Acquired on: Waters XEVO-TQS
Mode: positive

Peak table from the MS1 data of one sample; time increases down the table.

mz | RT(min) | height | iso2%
298.099 | 2.74 | 3.4e6 | -
118.619 | 2.74 | 3.4e6 | -
165.217 | 2.74 | 3.0e6 | -
140.702 | 2.74 | 2.8e6 | -
155.616 | 2.74 | 2.7e6 | -
175.139 | 2.74 | 2.6e6 | -
537.746 | 2.74 | 2.6e6 | -
537.234 | 2.74 | 2.6e6 | -
298.163 | 2.74 | 2.3e6 | -
141.150 | 2.74 | 2.3e6 | -
141.534 | 2.74 | 2.3e6 | -
180.195 | 2.74 | 2.0e6 | -
143.775 | 2.74 | 2.0e6 | -
147.167 | 2.74 | 2.0e6 | -
141.214 | 2.74 | 1.9e6 | -
174.499 | 2.74 | 1.9e6 | -
142.238 | 2.74 | 1.9e6 | -
201.318 | 2.74 | 1.6e6 | -
118.939 | 2.80 | 3.8e6 | -
118.875 | 2.80 | 3.7e6 | -
119.131 | 2.80 | 3.5e6 | -
119.195 | 2.80 | 3.5e6 | -
201.766 | 2.80 | 3.2e6 | -
118.747 | 2.80 | 3.2e6 | -
201.958 | 2.80 | 3.0e6 | -
278.896 | 2.80 | 3.0e6 | -
156.192 | 2.80 | 2.8e6 | -
202.086 | 2.80 | 2.8e6 | -
143.839 | 2.80 | 2.7e6 | -
251.757 | 2.80 | 2.7e6 | -
123.612 | 2.80 | 2.5e6 | -
182.244 | 2.80 | 2.0e6 | -
180.067 | 2.80 | 1.9e6 | -
315.893 | 2.80 | 1.7e6 | -
164.833 | 2.85 | 4.1e6 | -
201.894 | 2.85 | 4.1e6 | -
164.641 | 2.85 | 3.5e6 | -
143.583 | 2.85 | 2.3e6 | -
155.680 | 2.85 | 2.3e6 | -
155.872 | 2.85 | 2.2e6 | -
